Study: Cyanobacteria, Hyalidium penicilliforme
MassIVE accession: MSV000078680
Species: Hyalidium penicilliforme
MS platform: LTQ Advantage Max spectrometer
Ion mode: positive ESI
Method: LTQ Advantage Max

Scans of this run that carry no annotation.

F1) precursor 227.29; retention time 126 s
M/Z: 95.0601 109.0516 120.9326 135.0521 149.0542 165.9036 167.0254 181.0973 182.0976 186.1388 191.1635 192.1402 199.1062 203.7644 209.0769 210.0957 216.7683 218.1328
Relative intensity: 15 8 8 19 12 11 7 10 7 6 21 19 6 9 58 100 12 5

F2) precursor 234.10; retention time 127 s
M/Z: 104.8775 132.0996 136.1678 172.1378 178.1911 188.2187 192.1339 196.2486 197.8553 202.1032 206.0551 210.8209 211.9253 216.0934 219.1477 220.1995 221.1334 221.8406
Relative intensity: 83 17 21 25 14 46 22 32 21 47 31 23 27 100 83 17 14 14

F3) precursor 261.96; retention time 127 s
M/Z: 86.0279 113.0282 113.9058 148.0934 187.9161 195.0124 202.0821 206.1335 213.7755 216.2038 226.2266 231.0254 232.9888 234.2237 238.7292 243.8945 252.9091 256.1610
Relative intensity: 8 7 5 9 5 5 11 6 12 9 10 9 9 6 8 100 12 7

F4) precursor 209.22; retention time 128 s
M/Z: 111.0165 132.9828 135.0560 139.0221 167.1074 172.9688 176.8662 179.0342 181.0292 188.9120 190.9254 192.0329 194.0074 200.2483 203.1693 203.7808 204.8236 206.8514
Relative intensity: 17 6 6 32 45 22 9 8 20 18 100 16 9 20 9 54 12 7

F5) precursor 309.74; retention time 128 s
M/Z: 221.2511 227.8666 232.1918 233.1751 234.0053 235.2994 263.9733 265.1122 266.1996 268.7758 274.3184 277.2808 278.3016 280.2875 285.7751 291.1695 292.1198 300.2845
Relative intensity: 18 19 24 23 22 33 23 25 20 18 21 100 34 27 26 84 28 66

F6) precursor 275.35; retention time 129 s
M/Z: 118.8980 130.9227 133.0907 145.0580 147.0426 157.1320 158.0485 159.1511 161.0459 173.0632 183.0104 197.1748 211.1238 214.9602 229.1504 239.1408 243.1346 257.2882
Relative intensity: 25 17 28 40 40 19 64 80 40 40 19 21 17 35 26 67 40 100

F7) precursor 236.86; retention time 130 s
M/Z: 80.8974 108.9337 119.1008 123.1257 144.0808 149.9158 160.8018 162.1263 166.0396 180.2056 193.8019 213.8314 218.1238 219.1813 222.1338 222.9522 228.0548 230.8229
Relative intensity: 15 19 12 14 19 12 30 13 90 20 12 62 100 91 41 15 20 29

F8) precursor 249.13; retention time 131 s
M/Z: 146.9587 161.0032 175.1677 176.9330 188.9946 202.9858 207.1595 219.0069 220.2115 221.0437 225.1360 225.8596 231.0280 243.0131 243.7424
Relative intensity: 4 8 8 23 100 20 4 10 3 4 8 50 27 10 6

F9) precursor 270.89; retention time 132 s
M/Z: 177.1102 181.0307 193.0652 194.0173 210.1897 210.8777 212.7857 213.7644 235.1813 239.0892 239.9118 242.2158 242.9573 247.2821 247.9352 253.1796 256.8123 260.7936
Relative intensity: 46 7 54 11 16 44 9 6 16 13 6 6 7 42 100 18 13 7

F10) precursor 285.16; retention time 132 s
M/Z: 121.1308 177.1736 216.9967 223.0274 228.8510 234.2331 235.1594 239.0271 240.1460 253.0209 256.8761 261.8008 262.9265 267.0587 269.0365 269.9192 270.7675 276.3232
Relative intensity: 6 14 5 7 5 4 32 5 6 41 15 4 6 63 6 22 100 6

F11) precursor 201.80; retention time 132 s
M/Z: 99.9018 102.0147 110.0132 114.0309 114.9899 142.0857 155.9478 157.1248 158.0812 159.0423 173.1515 174.0113 184.1985 188.0237 190.0136 191.8675 193.0244 196.8025
Relative intensity: 14 19 18 46 17 100 51 61 25 58 67 17 52 25 19 43 41 18

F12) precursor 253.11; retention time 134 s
M/Z: 109.1323 133.0810 137.1113 147.1208 148.9574 161.0498 181.0577 195.1797 209.0650 217.0433 221.0686 222.8312 225.2470 232.7821 235.2333 237.9966 244.2234 247.1651
Relative intensity: 6 6 5 4 5 9 8 16 5 43 9 9 82 7 100 10 5 8

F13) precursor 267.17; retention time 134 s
M/Z: 177.1254 179.2230 211.2143 217.1759 235.0888 249.1873
Relative intensity: 4 3 5 24 100 13

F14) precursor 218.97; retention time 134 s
M/Z: 101.9332 118.9074 120.0401 124.9494 141.9983 146.9413 148.0076 158.9539 160.9823 162.1750 173.0265 176.0482 176.8636 190.7855 195.9839 201.0772 203.1459 212.8313
Relative intensity: 7 5 7 100 49 9 15 10 8 18 6 7 14 32 32 9 7 19

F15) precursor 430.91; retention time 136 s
M/Z: 204.0645 271.1933 341.1790 342.1300 346.4141 356.7350 370.1829 385.1308 402.8976 407.0067 407.8591 409.9564 411.3759 412.2513 413.2716 416.8905 421.8454 424.7464
Relative intensity: 25 29 51 42 22 28 32 37 41 39 100 55 46 93 42 30 46 55

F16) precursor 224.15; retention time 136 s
M/Z: 89.0412 105.1093 122.1257 134.9379 150.1752 164.0985 165.0598 167.9315 205.9760 206.8264 207.9283 208.9822 210.1179 212.9380 213.7743 216.0112 218.2045 218.8886
Relative intensity: 3 5 4 7 5 6 11 16 21 8 29 4 5 6 11 9 28 100

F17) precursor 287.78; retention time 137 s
M/Z: 143.9562 174.8613 176.9652 189.2372 193.0206 194.2058 203.2048 226.8253 229.0731 254.9885 256.0558 259.2273 269.0784 270.0573 272.2174 273.1346 278.3393 279.2393
Relative intensity: 8 18 12 19 23 19 30 13 9 100 18 8 27 17 13 32 16 10

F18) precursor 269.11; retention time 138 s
M/Z: 120.9874 158.9803 173.0201 174.8414 177.2240 199.1085 205.0908 211.0214 211.8197 215.1903 225.9417 233.2505 237.0269 241.2030 250.9974 260.0056 260.8846 263.8658
Relative intensity: 13 13 21 15 24 23 38 13 15 30 12 40 58 23 100 29 16 12

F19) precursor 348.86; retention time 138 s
M/Z: 249.0903 253.9539 267.0891 270.9263 284.6869 303.1071 303.7910 305.0678 311.7629 313.2714 316.2269 325.0109 325.7425 326.6803 329.9691 331.2039 339.6569 342.8666
Relative intensity: 9 6 12 18 10 6 8 5 5 8 12 11 100 7 15 29 27 8

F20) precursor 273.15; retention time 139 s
M/Z: 126.0670 179.1011 182.1729 183.1016 192.1755 195.0270 227.0634 228.1524 230.1099 230.9336 240.0630 241.2050 244.8729 255.1138 255.9528 257.3194 263.9300 264.7967
Relative intensity: 9 13 7 8 23 16 100 10 9 11 7 39 16 67 12 57 41 11

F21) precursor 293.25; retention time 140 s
M/Z: 149.0172 163.0818 184.9622 190.9643 201.1590 214.9003 247.2546 256.7115 261.1592 262.9415 264.8029 266.7939 270.2647 271.2451 275.2647 282.8049 284.2928 287.3335
Relative intensity: 4 4 7 4 9 4 6 7 11 8 4 4 4 4 100 5 17 6

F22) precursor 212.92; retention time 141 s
M/Z: 115.8684 140.9032 143.1384 144.9350 153.0706 171.1205 175.0928 177.0441 180.8358 187.9955 189.1643 189.9440 195.0760 198.2456 199.1432 200.8150 202.0782 202.7891
Relative intensity: 12 11 8 10 8 11 22 31 11 10 16 10 60 10 15 28 21 100

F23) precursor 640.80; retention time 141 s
M/Z: 304.7912 347.0565 365.1587 406.8344 479.1459 490.6705 526.3063 527.0505 544.0142 617.0904 618.0125 620.1281 621.9909 622.7207 634.8525
Relative intensity: 10 31 100 24 4 5 9 13 8 6 6 4 5 7 4

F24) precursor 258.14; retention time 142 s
M/Z: 88.0500 171.0152 174.0778 182.8591 185.1336 200.8940 202.0186 219.8242 222.2109 225.8949 227.7415 230.2921 233.9915 234.8352 238.9510 240.1792 241.0272 249.2479
Relative intensity: 5 6 5 8 7 8 7 7 5 9 5 8 26 100 13 22 5 11

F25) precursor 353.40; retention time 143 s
M/Z: 218.1384 263.1791 272.3135 275.0713 276.7569 282.1829 292.8667 293.7858 311.1323 315.0679 326.3823 327.3302 327.9498 328.7015 329.7224 330.6677 335.0455 345.4240
Relative intensity: 6 5 7 6 6 5 17 7 9 7 12 6 29 100 53 15 22 13

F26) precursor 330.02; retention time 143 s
M/Z: 195.1296 211.8083 234.0490 258.1490 261.9544 264.8017 271.8793 289.2496 292.2126 294.2341 298.2709 312.2169 313.9226 315.1805 315.8984 319.7918 320.7478 324.3052
Relative intensity: 100 31 18 18 22 25 39 20 17 28 56 32 23 42 19 17 43 25

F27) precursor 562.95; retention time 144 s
M/Z: 364.1580 365.1182 406.8728 413.1286 431.3523 502.7045 506.1002 525.4690 526.2015 526.8809 531.2021 535.0867 538.4374 539.5934 544.0246 545.0615 555.7322 556.8151
Relative intensity: 4 35 23 4 5 3 3 3 5 30 3 4 5 100 6 4 4 10

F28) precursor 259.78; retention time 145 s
M/Z: 101.0118 129.0768 147.0256 198.2211 199.8555 203.0942 217.8466 224.0648 227.2073 229.1369 231.2926 231.9328 236.7659 240.9513 242.0085 244.2439 246.7714 257.8168
Relative intensity: 27 45 41 29 63 31 54 20 73 24 51 62 98 34 100 59 20 41

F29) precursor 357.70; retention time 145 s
M/Z: 210.1311 225.2516 225.9249 237.1359 245.2099 254.1622 268.2237 274.8521 299.6796 302.1309 310.8957 321.9868 337.3313 339.0152 339.9734 348.0675 349.2122 355.3181
Relative intensity: 18 38 18 29 18 100 21 20 30 38 32 37 19 68 79 24 21 27

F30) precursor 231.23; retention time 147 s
M/Z: 72.0195 86.0258 131.9387 136.9668 174.9514 185.1034 188.8735 203.0193 213.0055 219.9693
Relative intensity: 100 10 34 12 6 16 6 15 21 5

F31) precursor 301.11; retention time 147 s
M/Z: 158.1238 206.9648 223.8759 224.7711 227.2582 245.2736 267.2023 272.8465 277.8028 279.0334 282.8406 286.0536 288.1713 288.8951
Relative intensity: 100 6 4 7 3 6 4 7 11 6 14 5 4 3

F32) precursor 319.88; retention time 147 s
M/Z: 115.9832 224.8339 259.8399 263.2649 275.1674 279.0338 288.0846 290.2788 296.2309 296.8575 301.1736 302.0602 304.0908 305.3793 307.9862 311.0462 311.9325 313.8226
Relative intensity: 15 14 31 13 23 17 18 18 28 31 22 42 100 17 15 36 17 40

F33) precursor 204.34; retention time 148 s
M/Z: 116.0796 131.9841 145.0279 168.0253 176.1186 186.0130 193.0317 193.7697
Relative intensity: 4 3 3 5 35 18 21 100

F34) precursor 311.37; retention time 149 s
M/Z: 213.0203 241.0576 249.0438 252.1177 252.7909 257.1812 264.8981 272.3006 275.1016 278.9059 283.1164 293.0449 293.9812 295.0371 298.0274 299.1981 303.0421 308.3744
Relative intensity: 31 19 21 22 20 19 86 19 86 63 23 100 68 21 19 18 44 20

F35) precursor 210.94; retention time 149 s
M/Z: 71.0644 80.9127 82.9131 85.0500 137.0942 153.1511 154.9623 165.0941 169.0609 173.0413 174.9859 179.2086 183.1257 186.8613 188.0665 193.0443 195.7907 209.0649
Relative intensity: 11 30 6 13 22 7 100 25 31 16 12 14 43 9 20 48 16 13

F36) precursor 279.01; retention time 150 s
M/Z: 119.9344 149.0644 165.8913 180.8800 213.8564 216.0256 222.9353 233.1605 243.2653 247.0615 249.2912 251.0660 260.9006 263.0322 270.1006 271.1756 272.9517 276.8071
Relative intensity: 29 56 21 18 38 21 32 47 18 100 30 65 71 19 25 15 22 18

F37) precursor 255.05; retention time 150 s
M/Z: 130.0808 148.9792 159.0690 169.0274 174.0829 178.9053 181.1405 188.8551 201.0573 209.0231 219.1381 222.9231 227.0557 233.0011 237.0618 240.2685 249.3040 253.1363
Relative intensity: 7 7 7 6 6 7 5 5 5 15 29 12 49 7 100 5 6 5

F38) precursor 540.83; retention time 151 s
M/Z: 423.3347 427.3651 439.3246 443.6906 466.6737 478.7452 483.7448 489.7721 494.6597 495.7360 503.7646 505.0985 517.8024 520.6731 521.4897 522.1589 522.8918 534.0615
Relative intensity: 19 18 18 14 14 21 13 14 20 23 18 16 53 17 29 21 100 21

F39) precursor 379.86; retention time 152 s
M/Z: 245.2039 249.1516 260.9993 301.7528 305.3325 307.7332 320.8541 343.1335 347.3814 348.2739 350.6954 356.6918 360.8835 362.0298 366.0096 369.9173 371.2523 371.8578
Relative intensity: 25 32 32 28 32 39 21 22 76 39 41 100 66 44 35 23 35 38

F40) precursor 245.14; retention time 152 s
M/Z: 86.0199 132.0096 151.0558 198.9594 221.8355 227.0891 230.1561
Relative intensity: 71 6 4 13 100 15 9

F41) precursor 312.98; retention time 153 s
M/Z: 149.0547 204.9025 289.7705 304.0217 305.0276 306.0787 307.2408
Relative intensity: 5 11 100 3 3 11 93

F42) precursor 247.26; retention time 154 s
M/Z: 161.0163 163.0051 173.1757 177.0967 187.1418 188.8756 191.0976 201.0050 203.1753 205.9599 211.2051 218.0918 218.8382 223.7544 224.8520 229.2056 236.2273
Relative intensity: 11 4 6 9 6 13 7 27 63 4 12 9 27 100 14 22 4

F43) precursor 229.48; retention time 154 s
M/Z: 102.9862 104.9053 115.9845 135.0168 136.0086 150.9409 153.8222 155.0669 173.1702 185.1309 186.0736 187.1605 193.0367 206.0549 206.8556 211.2150 218.1279 218.9293
Relative intensity: 4 7 61 100 11 39 8 5 14 5 5 5 3 3 6 15 6 7

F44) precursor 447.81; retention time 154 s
M/Z: 353.3203 370.3724 386.3372 398.1646 401.1498 411.2859 415.2429 419.8258 423.7378 424.8828 427.0460 428.9072 429.9334 432.3940 437.7760 438.7776 440.3028 445.1552
Relative intensity: 27 60 40 38 67 26 25 54 49 100 45 80 51 28 60 51 25 47

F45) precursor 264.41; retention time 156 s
M/Z: 84.9400 116.0599 120.1213 174.0584 182.9712 190.0347 204.0602 219.0270 225.1307 232.8850 235.1607 236.8577 241.1670 241.8814 246.0818 247.1161 254.9385 258.0443
Relative intensity: 11 11 7 6 100 7 8 6 44 5 7 5 6 5 14 5 94 7

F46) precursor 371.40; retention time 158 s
M/Z: 259.0168 310.7029 328.1421 328.8286 335.1567 342.6958 350.7872 351.8886 353.2013 354.2070 356.1197 356.9869 364.6827 365.9261 366.6627 367.4282 368.2104 368.8280
Relative intensity: 4 7 8 6 5 3 4 6 100 25 8 4 6 16 4 15 13 34

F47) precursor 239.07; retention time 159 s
M/Z: 105.0640 137.0271 142.9375 153.1843 154.8239 160.8027 164.9636 168.9471 178.9545 196.9442 200.8619 203.1811 211.1328 216.0160 221.1018 224.2824 225.1028 228.8990
Relative intensity: 7 8 25 10 13 26 8 9 28 27 11 66 100 14 82 8 13 13

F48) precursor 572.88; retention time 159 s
M/Z: 365.0340 439.1472 454.3041 456.1568 458.3884 459.0271 476.2425 493.3375 504.3600 526.8112 536.7754 541.2939 548.5166 549.3243 550.3879 555.0676 564.0216 566.6556
Relative intensity: 48 26 29 26 25 23 22 20 18 100 49 22 72 87 25 27 32 27

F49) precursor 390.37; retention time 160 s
M/Z: 367.6807 380.7674 382.1571 383.3453 384.1895 385.0423
Relative intensity: 100 5 5 9 10 39

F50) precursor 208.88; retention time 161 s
M/Z: 69.0510 135.0525 139.0326 148.8304 150.8656 154.9946 166.0405 173.0063 181.2123 185.9495 187.9420 188.9740 191.2163 191.9842 194.1418 198.9438 200.1511 206.8717
Relative intensity: 20 31 52 50 30 35 29 21 31 18 30 45 100 32 29 21 63 31

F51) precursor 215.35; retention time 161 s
M/Z: 71.9271 116.1316 141.0775 145.0669 155.0980 157.8997 159.0276 169.1212 171.0446 173.1574 183.1739 187.0583 190.9913 191.7725 197.0373 198.0435 201.0270 210.7849
Relative intensity: 20 28 17 21 7 36 100 20 26 20 17 58 10 10 43 6 24 94

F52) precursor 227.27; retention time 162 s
M/Z: 81.0736 83.0516 93.0130 94.9394 96.8571 109.0581 111.0441 121.0960 124.9945 135.0697 149.1242 164.1265 181.1442 191.0542 191.9703 203.9834 209.0605 210.1705
Relative intensity: 15 6 8 20 10 24 6 11 5 39 19 6 6 66 18 7 100 61

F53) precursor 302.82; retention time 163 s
M/Z: 158.0298 200.1578 215.1202 244.0731 285.2580 288.0068
Relative intensity: 11 4 5 100 4 11

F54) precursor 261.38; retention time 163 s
M/Z: 85.0378 112.8705 118.9347 147.0115 149.1796 173.1405 187.0564 201.1783 203.1291 205.1121 215.1823 218.7705 225.1035 229.1784 233.1712 238.1101 243.1021 251.7671
Relative intensity: 32 25 9 62 11 16 26 33 25 20 26 10 17 12 9 9 100 10

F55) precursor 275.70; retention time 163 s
M/Z: 105.0974 119.0671 131.0790 133.0308 145.0185 147.0320 159.1069 168.9384 173.2020 182.9887 197.1733 211.1329 214.9893 229.1670 239.0833 246.8578 257.1588 258.0601
Relative intensity: 44 42 34 65 70 58 88 21 61 28 36 21 23 32 73 28 100 31

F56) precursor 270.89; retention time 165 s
M/Z: 151.1361 158.1075 161.2091 175.0718 177.0885 179.0015 193.2371 214.1441 219.9728 239.1422 243.0168 248.0094 249.1329 249.7808 252.7673 258.7690 262.7835 265.1735
Relative intensity: 20 17 17 24 42 22 37 18 23 33 62 33 56 18 100 23 57 52

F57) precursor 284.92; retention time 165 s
M/Z: 177.1113 188.1062 190.9751 208.0677 217.1257 220.2113 224.9435 235.2213 248.3010 252.1836 253.2094 254.8228 263.0793 267.2356 269.7264 271.0715 275.1766 276.2895
Relative intensity: 100 32 22 30 18 19 60 79 19 56 46 50 28 98 45 20 45 19

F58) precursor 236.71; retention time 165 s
M/Z: 109.0263 134.9574 138.1245 138.9937 144.1210 148.0735 150.1513 152.1863 162.0517 164.0602 166.1064 178.1873 180.1625 213.8466 218.1396 219.1648 222.1808 228.1213
Relative intensity: 5 6 5 6 6 6 7 7 13 5 6 8 6 8 100 22 19 11

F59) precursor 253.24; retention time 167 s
M/Z: 109.1242 123.0640 126.9207 136.9957 147.0130 153.1460 161.1143 164.9779 166.8248 168.9143 174.9406 179.2235 195.1025 217.0946 225.0784 235.0580 238.1748 243.9008
Relative intensity: 7 7 5 7 7 4 4 4 4 5 4 6 11 32 68 100 5 9

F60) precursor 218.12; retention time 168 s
M/Z: 104.9251 109.0128 119.0647 120.1535 121.1176 122.0512 132.9204 133.9796 136.1080 147.0354 148.1284 161.1879 162.0812 175.0480 176.1100 190.1163 194.8115 201.1609
Relative intensity: 19 17 23 27 17 20 28 49 21 47 100 31 94 31 64 43 56 49
